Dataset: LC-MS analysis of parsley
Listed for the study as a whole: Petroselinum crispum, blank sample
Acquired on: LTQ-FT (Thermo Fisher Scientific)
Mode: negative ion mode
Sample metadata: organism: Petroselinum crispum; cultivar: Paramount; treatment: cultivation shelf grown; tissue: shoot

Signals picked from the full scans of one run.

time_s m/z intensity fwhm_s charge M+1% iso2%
2817 607.3338 2.2e4 20 - - -
2819 1299.2926 1.2e5 13 1 62 25
2819 593.2816 7.9e4 18 1 26 -
2819 599.2560 2.9e4 13 1 22 -
2821 573.1829 5.8e4 24 1 30 -
2821 1213.2918 5.2e4 13 1 51 25
2821 589.2504 3.6e4 18 - - -
2821 545.1304 2.3e4 15 1 27 -
2823 1099.2223 4.4e4 14 1 53 -
2823 677.2658 3.2e4 22 1 28 -
2823 885.2309 2.5e4 14 1 44 -
2825 557.1876 2.3e4 16 - - -
2825 487.1821 2.2e4 12 - - -
2827 371.1709 3.2e4 8 - - -
2829 563.1407 9.7e4 59 - - -
2829 497.1665 3.6e4 19 1 31 -
2829 477.1039 3.1e4 32 - - -
2829 679.3546 3.1e4 21 1 37 -
2831 865.2407 3.1e4 13 1 39 -
2833 633.1827 4.6e4 17 1 41 -
2833 569.3545 3.9e4 17 1 30 -
2833 373.1405 3.6e4 13 - - -
2833 789.3092 3.4e4 13 1 49 -
2833 1103.2899 3.3e4 13 1 39 -
2833 665.1354 3.0e4 31 1 28 -
2833 1009.3208 2.9e4 17 - - -
2836 571.2609 8.6e4 20 1 24 -
2836 371.1711 8.3e4 14 1 16 -
2836 979.3102 4.0e4 18 1 49 18
2836 549.1829 3.3e4 14 - - -
2836 547.1130 3.2e4 20 1 36 -
2838 721.1256 4.5e4 20 - - -
2838 551.2711 3.9e4 15 1 25 -
2838 697.3645 2.3e4 28 - - -
2840 847.2671 1.0e5 13 1 41 -
2840 821.2510 4.6e4 14 1 42 -
2840 833.3472 2.1e4 14 1 45 -
2842 929.4239 6.4e4 24 1 43 14
2842 861.3769 5.6e4 13 1 54 -
2842 629.1726 2.1e4 28 - - -
2843 863.2046 9.2e4 11 1 47 13
2843 445.2081 3.1e4 17 - - -
2845 853.3721 5.8e4 20 1 53 -
2845 1109.3910 2.5e4 9 - - -
2847 559.1670 4.3e4 13 - - -
2847 523.1825 2.7e4 20 1 37 -
2847 571.2400 2.2e4 16 - - -
2849 1081.2482 8.9e4 18 1 46 -
2849 669.2398 3.9e4 20 1 35 -
2849 927.4086 2.7e4 22 1 37 -
2849 881.3673 2.6e4 19 - - -
2851 1031.3633 7.1e4 15 1 57 -
2851 898.3652 4.4e4 11 1 54 -
2851 889.4302 3.4e4 13 1 50 -
2851 465.1981 3.3e4 18 - - -
2851 614.2270 3.3e4 8 - - -
2851 1061.3755 3.0e4 15 - - -
2851 885.4005 2.7e4 17 - - -
2851 679.1510 2.5e4 19 - - -
2851 789.7192 2.2e4 12 - - -
2853 601.2355 5.2e4 14 - - -
2853 933.4195 5.2e4 11 1 48 -
2853 690.9863 4.5e4 20 - - -
2853 467.2041 4.3e4 23 1 41 -
2853 941.4253 4.1e4 17 1 33 -
2853 1095.3585 3.8e4 20 1 66 -
2853 1213.2918 3.3e4 16 1 70 -
2853 887.4140 3.0e4 26 - - -
2853 530.2093 2.7e4 18 - - -
2853 573.1828 2.3e4 23 - - -
2853 502.5366 2.2e4 7 - - -
2853 969.4553 2.1e4 11 - - -
2856 1013.4097 8.5e4 12 1 51 -
2856 993.4778 7.6e4 12 1 53 -
2856 911.4151 5.4e4 12 1 47 -
2856 591.1933 5.2e4 16 1 19 -
2856 815.3562 4.9e4 16 - - -
2856 614.2020 4.7e4 12 - - -
2856 1327.4298 4.3e4 14 1 94 48
2856 789.6788 3.5e4 21 - - -
2856 649.2915 3.2e4 14 - - -
2856 513.2191 3.0e4 12 - - -
2856 1043.4220 2.9e4 9 - - -
2856 1243.3052 2.9e4 12 - - -
2856 671.2763 2.5e4 10 - - -
2858 918.3261 7.4e4 12 1 53 -
2858 1303.3134 6.5e4 10 - - -
2858 1195.3389 6.0e4 11 - - -
2858 690.9735 4.9e4 16 - - -
2858 575.1984 3.9e4 20 - - -
2858 935.3870 3.2e4 12 - - -
2858 939.3721 3.2e4 14 - - -
2858 615.1931 2.9e4 14 - - -
2858 606.1422 2.9e4 12 - - -
2858 877.4297 2.9e4 9 - - -
2858 1041.4065 2.8e4 12 - - -
2858 931.2152 2.1e4 14 2 140 -
2860 1117.3177 5.4e4 16 - - -
2860 1442.9412 5.2e4 7 - - -
2860 1175.4059 4.3e4 14 1 50 -
